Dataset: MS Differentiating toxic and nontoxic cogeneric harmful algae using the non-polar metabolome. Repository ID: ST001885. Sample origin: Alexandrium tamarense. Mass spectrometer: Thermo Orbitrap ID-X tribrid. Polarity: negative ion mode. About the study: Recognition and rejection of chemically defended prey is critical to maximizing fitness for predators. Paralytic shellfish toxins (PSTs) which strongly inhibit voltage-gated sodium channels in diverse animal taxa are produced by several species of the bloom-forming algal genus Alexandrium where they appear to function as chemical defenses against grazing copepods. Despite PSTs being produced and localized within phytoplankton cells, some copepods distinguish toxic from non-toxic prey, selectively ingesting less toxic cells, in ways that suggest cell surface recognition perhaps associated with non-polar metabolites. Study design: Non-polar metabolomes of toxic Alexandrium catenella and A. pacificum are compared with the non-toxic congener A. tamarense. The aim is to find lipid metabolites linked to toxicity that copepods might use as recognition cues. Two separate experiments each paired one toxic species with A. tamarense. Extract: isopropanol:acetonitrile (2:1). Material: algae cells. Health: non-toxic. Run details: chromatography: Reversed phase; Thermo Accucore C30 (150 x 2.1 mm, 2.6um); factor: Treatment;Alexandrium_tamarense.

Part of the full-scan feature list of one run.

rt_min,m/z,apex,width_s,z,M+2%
3.11,333.018,1.1e5,6,-,-
3.11,657.412,1.1e5,2,-,-
3.11,753.433,1.1e5,2,-,-
3.11,897.642,4.6e5,4,1,-
3.11,669.452,4.5e5,3,1,-
3.11,721.407,4.2e5,3,1,-
3.11,969.524,3.8e5,4,1,-
3.11,896.518,3.2e5,3,1,-
3.11,744.460,3.0e5,3,1,-
3.11,878.517,2.6e5,4,1,-
3.11,671.428,2.5e5,4,-,-
3.11,1016.551,2.4e5,4,1,-
3.11,1000.556,2.3e5,4,1,-
3.11,953.494,2.1e5,3,1,-
3.11,723.459,1.9e5,3,-,-
3.11,922.543,1.8e5,2,-,-
3.11,291.008,1.8e5,5,-,-
3.11,795.506,1.6e5,4,-,-
3.11,814.465,1.6e5,5,-,-
3.11,341.004,1.5e5,12,-,-
3.11,1010.594,1.4e5,3,-,-
3.11,997.555,1.4e5,5,-,-
3.11,953.529,1.4e5,9,-,-
3.11,919.523,1.4e5,2,-,-
3.11,487.020,1.2e5,18,-,-
3.11,753.470,1.2e5,5,-,-
3.11,707.428,1.1e5,5,-,-
3.11,1024.464,1.1e5,4,-,-
3.11,455.014,1.1e5,15,-,-
3.11,685.443,1.1e5,3,-,-
3.11,1009.591,1.1e5,6,-,-
3.11,830.461,1.1e5,3,-,-
3.12,1673.098,5.4e5,3,1,61
3.12,987.534,4.8e5,3,1,-
3.12,696.542,4.6e5,4,1,-
3.12,776.486,3.6e5,3,-,-
3.12,1003.529,3.4e5,4,1,-
3.12,1253.773,3.4e5,3,1,-
3.12,987.550,2.9e5,4,1,-
3.12,672.497,1.8e5,4,-,-
3.12,538.376,1.8e5,4,-,-
3.12,982.526,1.2e5,5,-,-
3.12,703.456,1.2e5,6,-,-
3.12,834.607,1.1e5,4,-,-
3.13,651.401,1.8e5,3,-,-
3.13,598.432,1.6e5,3,-,-
3.14,1664.096,1.8e5,3,-,-
3.14,869.505,1.3e5,6,1,-
3.14,749.569,1.2e5,3,-,-
3.15,1055.596,2.5e5,3,1,28
3.15,717.495,1.2e5,13,1,-
3.15,920.647,1.1e5,3,-,-
3.16,1559.981,6.3e5,3,1,41
3.16,1131.667,6.1e5,3,1,30
3.16,769.464,4.2e5,6,-,-
3.16,615.463,2.3e5,4,1,-
3.16,818.497,2.0e5,4,1,-
3.16,741.471,1.9e5,4,1,-
3.16,1595.055,1.4e5,2,1,-
3.16,768.527,1.2e5,4,-,-
3.16,912.589,1.1e5,6,-,-
3.17,879.503,3.9e5,4,1,-
3.17,1527.943,3.6e5,3,1,41
3.17,767.469,2.0e5,4,-,-
3.17,985.519,1.6e5,3,1,-
3.17,1084.629,1.5e5,5,-,-
3.17,728.459,1.3e5,3,-,-
3.17,495.370,1.3e5,4,-,-
3.17,580.214,1.1e5,3,-,-
3.18,831.455,4.6e5,3,1,-
3.18,197.808,3.0e5,2,-,-
3.18,950.530,2.4e5,3,1,-
3.18,409.311,2.3e5,4,-,-
3.18,693.418,2.1e5,3,1,-
3.18,847.521,2.0e5,4,1,-
3.18,649.411,1.1e5,3,-,-
3.18,345.104,1.1e5,17,-,-
3.19,1535.981,4.3e5,2,1,59
3.19,656.466,1.7e5,2,-,-
3.19,665.463,1.6e5,5,-,-
3.19,887.531,1.6e5,4,1,-
3.20,807.483,3.9e5,3,1,40
3.20,931.488,3.3e5,2,1,-
3.20,770.468,2.2e5,6,-,-
3.20,485.433,2.0e5,4,-,-
3.20,858.574,2.0e5,4,1,-
3.20,1590.025,1.7e5,2,1,81
3.20,711.505,1.4e5,8,1,-
3.20,600.430,1.2e5,3,-,-
3.20,981.580,1.1e5,2,-,-
3.21,885.499,6.5e5,3,1,13
3.21,1143.634,3.7e5,4,1,22
3.21,847.495,1.0e5,3,-,-
3.22,816.481,5.5e5,3,-,-
3.22,1689.109,5.4e5,3,1,80
3.22,1635.065,2.7e5,3,1,56
3.22,239.060,1.1e5,3,-,-
3.23,1065.271,2.3e5,3,1,-
3.23,832.512,2.2e5,4,1,-
3.23,1021.630,2.0e5,4,1,-
3.23,856.571,1.9e5,3,1,-
3.23,772.558,1.1e5,3,-,-
3.23,1915.198,1.1e5,2,1,-
3.23,906.567,6.3e5,4,1,25
3.23,1003.565,6.1e5,4,-,-
3.23,984.582,5.9e5,4,1,21
3.23,788.486,4.5e5,4,1,-
3.23,869.611,2.2e5,4,1,-
3.23,681.412,1.3e5,3,-,-
3.23,685.443,1.1e5,3,-,-
3.23,397.275,1.0e5,4,-,-
3.24,856.557,1.2e5,7,-,-
3.24,1709.114,1.1e5,3,1,-
3.25,858.491,1.5e5,3,1,-
3.26,818.496,6.7e5,5,1,12
3.27,411.384,1.2e5,5,-,-
3.27,693.412,1.1e5,4,-,-
3.27,877.493,1.0e5,6,-,-
3.28,791.487,2.0e5,6,1,-
3.28,809.536,1.2e5,5,1,-
3.29,772.491,1.5e5,3,-,-
3.29,1578.101,1.1e5,3,-,-
3.30,756.542,2.8e5,4,1,17
3.30,650.500,2.2e5,5,1,-
3.30,790.548,2.1e5,6,1,-
3.30,830.496,2.0e5,5,1,-
3.30,1639.094,1.6e5,3,1,90
3.30,1656.117,1.3e5,4,1,-
3.30,609.427,1.1e5,6,-,-
3.30,823.244,1.1e5,4,-,-
3.31,756.532,1.7e5,6,1,28
3.31,809.963,1.1e5,4,-,-
3.32,1488.098,1.7e5,3,1,39
3.32,760.558,1.7e5,4,1,-
3.32,1422.993,1.1e5,3,1,-
3.33,779.487,1.5e5,3,1,-
3.33,1017.545,1.5e5,6,1,-
3.33,549.433,1.4e5,4,-,-
3.34,789.483,2.9e5,4,1,-
3.34,718.511,2.1e5,6,1,-
3.34,634.505,1.8e5,6,1,-
3.35,860.590,3.2e5,4,-,-
3.35,710.558,1.7e5,6,1,-
3.35,695.434,1.1e5,4,-,-
3.35,748.498,5.2e5,2,-,-
3.35,625.422,3.1e5,4,1,-
3.35,835.483,1.6e5,2,-,-
3.35,544.366,1.1e5,3,-,-
3.36,955.564,4.5e5,4,1,21
3.36,985.519,3.6e5,8,1,24
3.36,670.482,3.1e5,3,1,-
3.36,794.488,1.7e5,3,-,-
3.36,821.553,1.4e5,5,1,-
3.36,192.989,1.3e5,11,-,-
3.37,1559.066,2.8e5,3,1,45
3.37,706.511,1.1e5,8,-,-
3.38,842.579,6.2e5,6,1,16
3.38,1019.614,4.6e5,4,1,29
3.38,1001.514,4.0e5,3,1,20
3.38,981.580,3.3e5,4,1,-
3.38,842.460,2.1e5,3,1,-
3.38,823.477,1.8e5,3,1,-
3.38,890.600,1.6e5,4,1,-
3.38,486.360,1.6e5,7,-,-
3.38,851.564,1.6e5,4,1,-
3.38,519.374,1.6e5,4,-,-
3.38,901.494,1.5e5,4,-,-
3.38,459.400,1.3e5,4,-,-
3.38,515.426,1.2e5,5,-,-
3.38,391.001,1.2e5,6,-,-
3.38,755.487,1.2e5,3,-,-
3.38,999.535,1.1e5,6,1,-
3.39,1576.008,5.7e5,3,1,50
3.39,1095.633,4.6e5,4,1,25
3.39,935.554,2.6e5,5,1,-
3.39,846.528,1.9e5,6,1,-
3.39,849.504,1.6e5,4,1,-
3.39,724.573,1.2e5,5,-,-
3.39,923.476,1.2e5,3,1,-
3.39,1009.589,1.1e5,6,-,-
3.39,569.421,1.0e5,3,-,-
3.40,800.486,4.4e5,4,1,-
3.40,887.426,3.2e5,3,1,-
3.40,683.419,1.6e5,3,1,-
3.40,863.564,1.3e5,4,1,-
3.40,641.455,1.2e5,3,-,-
3.40,323.013,1.1e5,7,-,-
3.40,847.569,1.1e5,4,1,-
3.41,949.534,2.4e5,6,1,-
3.41,817.511,1.6e5,4,1,-
3.41,689.463,1.1e5,3,-,-
3.42,458.397,4.2e5,4,-,-
3.42,159.975,4.0e5,5,-,-
3.42,792.563,3.9e5,3,1,15
3.42,509.395,3.7e5,5,1,-
3.42,299.099,2.2e5,8,-,-
3.42,1006.578,2.1e5,4,-,-
3.42,993.664,1.8e5,4,1,-
3.42,794.514,1.6e5,3,-,-
3.42,573.419,1.5e5,2,-,-
